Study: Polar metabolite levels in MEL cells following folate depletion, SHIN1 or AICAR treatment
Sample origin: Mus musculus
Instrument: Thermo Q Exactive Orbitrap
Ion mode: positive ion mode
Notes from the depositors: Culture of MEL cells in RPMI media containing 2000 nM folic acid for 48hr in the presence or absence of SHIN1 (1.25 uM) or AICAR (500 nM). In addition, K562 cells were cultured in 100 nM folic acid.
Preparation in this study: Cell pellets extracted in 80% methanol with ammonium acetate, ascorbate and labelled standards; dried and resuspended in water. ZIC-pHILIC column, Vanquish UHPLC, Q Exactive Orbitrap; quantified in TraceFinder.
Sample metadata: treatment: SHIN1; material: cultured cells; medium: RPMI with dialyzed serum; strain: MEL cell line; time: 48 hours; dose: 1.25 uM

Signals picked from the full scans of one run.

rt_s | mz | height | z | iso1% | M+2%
135 | 333.129 | 4.4e5 | - | - | -
135 | 188.092 | 4.4e5 | - | - | -
135 | 299.087 | 4.3e5 | - | - | -
135 | 254.114 | 4.2e5 | - | - | -
135 | 534.313 | 4.0e5 | - | - | -
135 | 269.113 | 3.9e5 | - | - | -
135 | 315.264 | 3.9e5 | - | - | -
135 | 365.119 | 3.9e5 | - | - | -
135 | 314.098 | 3.5e5 | - | - | -
135 | 367.099 | 3.3e5 | - | - | -
135 | 372.093 | 3.2e5 | - | - | -
135 | 291.119 | 2.8e5 | - | - | -
135 | 414.300 | 2.8e5 | - | - | -
135 | 314.087 | 2.7e5 | - | - | -
135 | 342.239 | 2.7e5 | - | - | -
135 | 280.093 | 2.6e5 | - | - | -
135 | 339.155 | 2.6e5 | - | - | -
135 | 289.103 | 1.1e6 | 1 | 9 | -
135 | 301.103 | 8.5e5 | - | - | -
135 | 490.287 | 7.7e5 | 1 | 20 | -
135 | 423.130 | 4.5e5 | - | - | -
135 | 368.119 | 4.3e5 | - | - | -
135 | 285.072 | 3.9e5 | - | - | -
135 | 342.264 | 3.6e5 | - | - | -
135 | 424.156 | 3.2e5 | - | - | -
136 | 197.045 | 1.8e6 | - | - | -
136 | 189.087 | 1.7e6 | - | - | -
136 | 215.055 | 1.7e6 | - | - | -
136 | 315.119 | 1.7e6 | 1 | 5 | -
136 | 424.126 | 1.7e6 | 1 | 17 | -
136 | 276.071 | 1.6e6 | 1 | 5 | -
136 | 528.181 | 1.6e6 | 1 | 30 | -
136 | 212.056 | 1.6e6 | - | - | -
136 | 180.102 | 1.6e6 | - | - | -
136 | 273.108 | 1.6e6 | - | - | -
136 | 245.222 | 1.4e6 | - | - | -
136 | 102.055 | 1.4e6 | - | - | -
136 | 402.233 | 1.4e6 | 1 | 8 | -
136 | 148.097 | 1.2e6 | - | - | -
136 | 204.087 | 1.2e6 | - | - | -
136 | 287.087 | 1.1e6 | 1 | 6 | -
136 | 118.050 | 1.1e6 | - | - | -
136 | 246.061 | 1.1e6 | - | - | -
136 | 446.260 | 1.1e6 | 1 | 30 | -
136 | 300.071 | 9.7e5 | - | - | -
136 | 242.077 | 8.4e5 | - | - | -
136 | 378.103 | 8.3e5 | - | - | -
136 | 227.103 | 8.2e5 | - | - | -
136 | 225.051 | 7.3e5 | - | - | -
136 | 255.098 | 7.0e5 | - | - | -
136 | 440.121 | 6.6e5 | - | - | -
136 | 270.061 | 6.5e5 | - | - | -
136 | 269.150 | 6.4e5 | - | - | -
136 | 304.066 | 6.3e5 | - | - | -
136 | 305.098 | 5.9e5 | - | - | -
136 | 241.082 | 5.3e5 | - | - | -
136 | 306.118 | 5.2e5 | - | - | -
136 | 276.108 | 5.1e5 | - | - | -
136 | 256.045 | 5.1e5 | - | - | -
136 | 303.082 | 5.1e5 | - | - | -
136 | 283.092 | 5.0e5 | - | - | -
136 | 254.077 | 4.7e5 | - | - | -
136 | 260.113 | 4.5e5 | - | - | -
136 | 246.207 | 4.4e5 | - | - | -
136 | 318.130 | 4.3e5 | - | - | -
136 | 350.108 | 4.3e5 | - | - | -
136 | 416.083 | 4.2e5 | - | - | -
136 | 116.071 | 4.1e5 | - | - | -
136 | 530.299 | 4.0e5 | - | - | -
136 | 295.238 | 3.7e5 | - | - | -
136 | 305.087 | 3.7e5 | - | - | -
136 | 357.093 | 3.6e5 | - | - | -
136 | 313.103 | 3.5e5 | - | - | -
136 | 278.123 | 3.5e5 | - | - | -
136 | 315.082 | 3.5e5 | - | - | -
136 | 267.170 | 3.5e5 | - | - | -
136 | 324.093 | 3.3e5 | - | - | -
136 | 327.082 | 3.2e5 | - | - | -
136 | 352.088 | 3.2e5 | - | - | -
136 | 365.083 | 3.1e5 | - | - | -
136 | 296.097 | 3.1e5 | - | - | -
136 | 361.124 | 3.1e5 | - | - | -
136 | 261.080 | 3.0e5 | - | - | -
136 | 286.103 | 3.0e5 | - | - | -
136 | 338.108 | 3.0e5 | - | - | -
136 | 400.086 | 3.0e5 | - | - | -
136 | 512.162 | 3.0e5 | - | - | -
136 | 261.131 | 2.9e5 | - | - | -
136 | 380.256 | 2.8e5 | - | - | -
136 | 311.088 | 2.8e5 | - | - | -
136 | 384.114 | 2.8e5 | - | - | -
136 | 385.245 | 2.7e5 | - | - | -
137 | 271.151 | 5.9e5 | - | - | -
137 | 353.117 | 4.7e5 | - | - | -
137 | 478.118 | 4.7e5 | - | - | -
137 | 429.081 | 4.5e5 | - | - | -
137 | 287.233 | 2.8e5 | - | - | -
138 | 117.055 | 2.0e6 | - | - | -
138 | 211.072 | 1.5e6 | - | - | -
138 | 134.081 | 1.2e6 | - | - | -
138 | 785.651 | 1.1e6 | - | - | -
138 | 247.093 | 8.8e5 | - | - | -
138 | 188.064 | 8.5e5 | - | - | -
138 | 196.097 | 8.1e5 | - | - | -
138 | 186.053 | 6.7e5 | - | - | -
138 | 128.107 | 6.2e5 | - | - | -
138 | 217.098 | 6.1e5 | - | - | -
138 | 754.574 | 5.5e5 | - | - | -
138 | 277.103 | 5.4e5 | - | - | -
138 | 358.207 | 5.0e5 | - | - | -
138 | 326.244 | 4.9e5 | - | - | -
138 | 231.170 | 4.9e5 | - | - | -
138 | 123.055 | 4.5e5 | - | - | -
138 | 253.111 | 4.5e5 | - | - | -
138 | 203.065 | 4.3e5 | - | - | -
138 | 147.065 | 3.5e5 | - | - | -
138 | 359.109 | 2.8e5 | - | - | -
138 | 362.072 | 2.8e5 | - | - | -
138 | 374.108 | 2.5e5 | - | - | -
138 | 328.223 | 2.5e5 | - | - | -
138 | 420.114 | 2.5e5 | - | - | -
138 | 379.099 | 2.4e5 | - | - | -
138 | 261.123 | 2.4e5 | 1 | 27 | -
138 | 287.124 | 2.3e5 | - | - | -
138 | 268.045 | 2.8e5 | - | - | -
139 | 157.025 | 1.5e6 | - | - | -
139 | 731.606 | 9.0e5 | - | - | -
139 | 649.633 | 7.8e5 | - | - | -
139 | 794.631 | 6.2e5 | - | - | -
139 | 82.955 | 5.1e5 | - | - | -
139 | 842.662 | 4.8e5 | - | - | -
139 | 776.642 | 4.7e5 | - | - | -
139 | 630.619 | 4.5e5 | - | - | -
139 | 139.123 | 4.2e5 | - | - | -
139 | 183.150 | 3.6e5 | - | - | -
139 | 223.081 | 3.4e5 | - | - | -
139 | 904.591 | 3.0e5 | - | - | -
139 | 753.562 | 2.9e5 | - | - | -
141 | 153.030 | 1.6e6 | - | - | -
141 | 115.039 | 1.5e6 | - | - | -
141 | 259.022 | 1.5e6 | 1 | 13 | -
141 | 702.542 | 1.2e6 | 1 | 41 | -
141 | 139.014 | 1.2e6 | - | - | -
141 | 466.137 | 8.8e5 | 1 | 8 | -
141 | 787.666 | 7.1e5 | - | - | -
141 | 212.128 | 5.9e5 | - | - | -
141 | 245.063 | 5.8e5 | - | - | -
141 | 342.066 | 5.7e5 | - | - | -
141 | 281.222 | 4.5e5 | - | - | -
141 | 801.621 | 4.3e5 | - | - | -
141 | 716.523 | 3.8e5 | - | - | -
141 | 331.077 | 3.3e5 | - | - | -
141 | 706.573 | 3.1e5 | - | - | -
141 | 481.401 | 2.2e5 | - | - | -
141 | 298.054 | 2.2e5 | - | - | -
141 | 463.107 | 6.4e5 | 1 | 15 | -
142 | 775.640 | 1.6e6 | - | - | -
142 | 648.629 | 1.6e6 | - | - | -
142 | 815.694 | 1.0e6 | - | - | -
142 | 331.114 | 9.2e5 | - | - | -
142 | 196.061 | 7.4e5 | - | - | -
142 | 177.112 | 5.3e5 | - | - | -
142 | 770.567 | 4.4e5 | - | - | -
142 | 250.129 | 3.9e5 | - | - | -
142 | 158.081 | 3.5e5 | - | - | -
142 | 176.092 | 3.1e5 | - | - | -
142 | 348.104 | 3.0e5 | - | - | -
142 | 137.035 | 3.0e5 | - | - | -
144 | 172.061 | 1.6e6 | - | - | -
144 | 212.149 | 1.2e6 | - | - | -
144 | 217.105 | 9.4e5 | - | - | -
144 | 227.139 | 8.4e5 | - | - | -
144 | 140.034 | 4.9e5 | - | - | -
144 | 182.056 | 4.7e5 | - | - | -
144 | 284.076 | 3.7e5 | - | - | -
144 | 133.086 | 3.5e5 | - | - | -
144 | 233.066 | 2.8e5 | - | - | -
144 | 701.560 | 2.7e5 | - | - | -
145 | 262.092 | 1.9e6 | 1 | 11 | -
145 | 147.074 | 1.8e6 | - | - | -
145 | 241.204 | 1.7e6 | - | - | -
145 | 174.076 | 1.0e6 | - | - | -
145 | 270.109 | 9.3e5 | - | - | -
145 | 333.093 | 6.6e5 | - | - | -
145 | 87.052 | 6.3e5 | - | - | -
145 | 279.090 | 4.7e5 | - | - | -
145 | 810.682 | 4.5e5 | - | - | -
145 | 146.045 | 3.8e5 | - | - | -
145 | 273.145 | 2.7e5 | - | - | -
145 | 268.080 | 2.2e5 | - | - | -
146 | 206.102 | 5.9e5 | - | - | -
146 | 305.050 | 4.4e5 | - | - | -
146 | 294.082 | 3.6e5 | - | - | -
148 | 184.061 | 1.3e6 | - | - | -
148 | 190.108 | 6.7e5 | - | - | -
148 | 241.705 | 5.9e5 | - | - | -
148 | 195.040 | 5.9e5 | - | - | -
148 | 361.366 | 5.5e5 | - | - | -
148 | 164.056 | 4.8e5 | - | - | -
148 | 764.522 | 3.3e5 | - | - | -
148 | 316.065 | 2.5e5 | - | - | -
148 | 324.129 | 4.3e5 | - | - | -
149 | 169.134 | 1.5e6 | - | - | -
149 | 308.098 | 1.4e6 | - | - | -
149 | 257.113 | 7.9e5 | 1 | 4 | -
149 | 244.043 | 7.6e5 | - | - | -
149 | 222.087 | 5.8e5 | - | - | -
149 | 303.119 | 5.2e5 | - | - | -
149 | 324.080 | 5.1e5 | - | - | -
149 | 263.076 | 5.1e5 | - | - | -
149 | 188.092 | 4.0e5 | - | - | -
149 | 171.029 | 4.0e5 | - | - | -
149 | 143.045 | 3.8e5 | - | - | -
149 | 222.061 | 3.7e5 | - | - | -
149 | 170.081 | 3.5e5 | - | - | -
149 | 123.040 | 3.5e5 | - | - | -
149 | 117.063 | 3.4e5 | - | - | -
149 | 144.029 | 3.4e5 | - | - | -
149 | 303.045 | 2.5e5 | - | - | -
149 | 252.098 | 2.2e5 | - | - | -
151 | 280.103 | 2.0e6 | - | - | -
151 | 178.086 | 1.9e6 | - | - | -
151 | 258.109 | 8.2e5 | - | - | -
151 | 88.039 | 7.9e5 | - | - | -
151 | 348.093 | 6.6e5 | - | - | -
151 | 192.050 | 5.0e5 | - | - | -
151 | 300.119 | 4.7e5 | - | - | -
151 | 343.114 | 4.1e5 | - | - | -
151 | 189.040 | 3.8e5 | - | - | -
151 | 798.635 | 3.4e5 | - | - | -
151 | 264.072 | 3.4e5 | - | - | -
151 | 149.071 | 3.2e5 | - | - | -
151 | 788.672 | 3.0e5 | - | - | -
151 | 461.349 | 2.5e5 | - | - | -
151 | 252.145 | 2.1e5 | - | - | -
151 | 272.088 | 7.0e5 | 1 | 5 | -
152 | 228.123 | 2.0e6 | 1 | 14 | -
152 | 273.072 | 1.5e6 | - | - | -
152 | 175.072 | 1.5e6 | - | - | -
152 | 148.061 | 1.3e6 | - | - | -
152 | 198.076 | 1.3e6 | - | - | -
152 | 139.087 | 1.3e6 | - | - | -
152 | 182.093 | 1.3e6 | - | - | -
152 | 200.092 | 5.6e5 | - | - | -
152 | 303.102 | 5.4e5 | - | - | -
152 | 212.103 | 5.3e5 | - | - | -
152 | 816.643 | 4.8e5 | - | - | -
152 | 213.099 | 4.3e5 | - | - | -
152 | 116.034 | 4.0e5 | - | - | -
152 | 271.056 | 3.9e5 | - | - | -
152 | 338.108 | 3.7e5 | - | - | -
152 | 792.589 | 3.4e5 | - | - | -
152 | 337.124 | 3.3e5 | - | - | -
152 | 166.061 | 3.3e5 | - | - | -
152 | 233.077 | 3.2e5 | - | - | -
152 | 842.663 | 3.0e5 | - | - | -
152 | 706.573 | 2.6e5 | - | - | -
152 | 374.342 | 2.4e5 | - | - | -
153 | 263.088 | 2.6e5 | - | - | -
153 | 281.106 | 2.4e5 | - | - | -
154 | 255.061 | 1.8e6 | 1 | 22 | -
154 | 360.363 | 1.7e6 | - | - | -
154 | 282.118 | 1.5e6 | - | - | -
154 | 198.053 | 1.4e6 | - | - | -
154 | 272.076 | 9.6e5 | - | - | -
154 | 302.086 | 6.3e5 | - | - | -
154 | 326.145 | 5.1e5 | - | - | -
154 | 140.071 | 4.6e5 | - | - | -
154 | 95.060 | 4.1e5 | - | - | -
154 | 168.066 | 4.0e5 | - | - | -
154 | 800.674 | 3.9e5 | - | - | -
154 | 218.102 | 3.8e5 | - | - | -
154 | 145.076 | 3.7e5 | - | - | -
154 | 208.072 | 3.6e5 | - | - | -
154 | 240.050 | 3.4e5 | - | - | -
154 | 245.113 | 3.0e5 | - | - | -
154 | 422.110 | 2.7e5 | - | - | -
154 | 284.124 | 2.5e5 | - | - | -
154 | 301.118 | 2.4e5 | - | - | -
155 | 230.139 | 6.0e5 | - | - | -
155 | 182.045 | 5.9e5 | - | - | -
155 | 128.034 | 4.1e5 | - | - | -
155 | 183.113 | 3.5e5 | - | - | -
155 | 336.093 | 2.8e5 | - | - | -
155 | 307.114 | 2.6e5 | - | - | -
155 | 282.109 | 2.3e5 | - | - | -
155 | 358.125 | 2.1e5 | - | - | -
157 | 222.040 | 1.7e6 | - | - | -
157 | 249.061 | 1.2e6 | - | - | -
157 | 307.069 | 9.6e5 | - | - | -
157 | 138.091 | 6.6e5 | - | - | -
157 | 208.082 | 6.5e5 | - | - | -
157 | 200.068 | 5.1e5 | - | - | -
157 | 156.138 | 4.2e5 | - | - | -
157 | 346.311 | 3.9e5 | - | - | -
157 | 277.055 | 3.5e5 | - | - | -
157 | 312.326 | 3.5e5 | - | - | -
157 | 257.063 | 3.4e5 | - | - | -
157 | 266.114 | 3.1e5 | - | - | -
157 | 123.055 | 2.5e5 | - | - | -
158 | 197.092 | 1.3e6 | - | - | -
158 | 271.043 | 1.1e6 | - | - | -
158 | 127.042 | 6.7e5 | - | - | -
158 | 127.038 | 5.0e5 | - | - | -
158 | 256.043 | 4.4e5 | - | - | -
158 | 288.119 | 3.5e5 | - | - | -
158 | 801.683 | 3.4e5 | - | - | -
158 | 334.338 | 3.2e5 | - | - | -
159 | 114.038 | 1.4e6 | - | - | -
159 | 91.717 | 5.9e5 | - | - | -
159 | 284.124 | 2.5e5 | - | - | -
161 | 304.300 | 1.2e6 | - | - | -
161 | 251.088 | 7.1e5 | - | - | -
161 | 96.021 | 5.6e5 | - | - | -
161 | 107.060 | 4.8e5 | - | - | -
161 | 816.700 | 2.8e5 | - | - | -
161 | 254.195 | 2.8e5 | - | - | -
161 | 754.572 | 2.8e5 | - | - | -
161 | 354.239 | 2.6e5 | - | - | -
161 | 258.125 | 2.6e5 | - | - | -
161 | 329.069 | 2.6e5 | - | - | -
162 | 229.118 | 1.8e6 | - | - | -
162 | 149.032 | 1.7e6 | - | - | -
162 | 121.061 | 7.2e5 | - | - | -
162 | 315.015 | 6.5e5 | 1 | 10 | 49
162 | 275.076 | 3.9e5 | - | - | -
162 | 178.108 | 3.4e5 | - | - | -
162 | 348.083 | 3.1e5 | - | - | -
164 | 253.191 | 1.2e6 | - | - | -
164 | 401.069 | 7.4e5 | - | - | -
164 | 259.129 | 4.1e5 | - | - | -
164 | 260.113 | 4.1e5 | - | - | -
164 | 769.592 | 3.5e5 | - | - | -
164 | 258.080 | 3.1e5 | - | - | -
164 | 286.311 | 2.8e5 | - | - | -
164 | 97.076 | 2.4e5 | - | - | -
165 | 228.087 | 1.9e6 | - | - | -
165 | 121.040 | 6.9e5 | - | - | -
165 | 332.109 | 5.7e5 | - | - | -
165 | 100.076 | 4.4e5 | - | - | -
165 | 303.119 | 3.7e5 | - | - | -
165 | 277.056 | 3.5e5 | - | - | -
165 | 279.059 | 2.8e5 | - | - | -
165 | 268.104 | 2.2e5 | - | - | -
167 | 172.074 | 9.8e5 | - | - | -
167 | 89.060 | 5.1e5 | - | - | -
167 | 205.082 | 3.9e5 | - | - | -
167 | 251.124 | 3.4e5 | - | - | -
167 | 251.064 | 3.3e5 | - | - | -
167 | 397.118 | 2.9e5 | - | - | -
167 | 279.119 | 2.4e5 | - | - | -
167 | 360.091 | 2.2e5 | - | - | -
168 | 231.048 | 1.3e6 | - | - | -
168 | 119.079 | 9.4e5 | - | - | -
168 | 153.066 | 9.2e5 | - | - | -
168 | 87.052 | 7.7e5 | - | - | -
168 | 182.045 | 5.0e5 | - | - | -
168 | 140.071 | 4.7e5 | - | - | -
168 | 193.058 | 4.1e5 | - | - | -
168 | 206.139 | 4.0e5 | - | - | -
168 | 800.674 | 3.7e5 | - | - | -
168 | 177.040 | 3.5e5 | - | - | -
168 | 256.093 | 3.3e5 | - | - | -
168 | 305.303 | 3.3e5 | - | - | -
168 | 198.088 | 3.1e5 | - | - | -
168 | 87.400 | 2.9e5 | - | - | -
168 | 379.087 | 2.7e5 | - | - | -
168 | 305.134 | 2.3e5 | - | - | -
168 | 355.064 | 2.1e5 | - | - | -
168 | 433.107 | 2.7e5 | - | - | -
169 | 191.055 | 1.9e6 | - | - | -
169 | 298.097 | 1.8e6 | - | - | -
169 | 396.114 | 1.5e6 | - | - | -
169 | 226.091 | 1.3e6 | - | - | -
169 | 258.061 | 1.0e6 | - | - | -
169 | 131.082 | 9.9e5 | - | - | -
169 | 228.098 | 9.3e5 | - | - | -
169 | 229.032 | 8.8e5 | - | - | -
169 | 244.022 | 5.8e5 | - | - | -
169 | 210.076 | 5.7e5 | - | - | -
169 | 247.045 | 4.7e5 | - | - | -
169 | 207.050 | 4.6e5 | - | - | -
169 | 439.137 | 4.5e5 | 1 | 44 | 7
169 | 384.114 | 4.1e5 | - | - | -
169 | 794.628 | 4.0e5 | 1 | 49 | -
169 | 209.066 | 3.9e5 | - | - | -
169 | 237.061 | 3.7e5 | - | - | -
169 | 269.076 | 3.5e5 | - | - | -
169 | 203.067 | 3.4e5 | - | - | -
169 | 189.040 | 3.4e5 | - | - | -
169 | 842.663 | 3.3e5 | - | - | -
169 | 136.062 | 3.3e5 | - | - | -
169 | 339.345 | 3.3e5 | - | - | -
169 | 174.040 | 3.1e5 | - | - | -
169 | 157.050 | 3.1e5 | - | - | -
169 | 130.159 | 3.1e5 | - | - | -
169 | 295.054 | 3.0e5 | - | - | -
169 | 329.070 | 2.8e5 | - | - | -
169 | 214.083 | 2.6e5 | - | - | -
169 | 280.043 | 2.6e5 | - | - | -
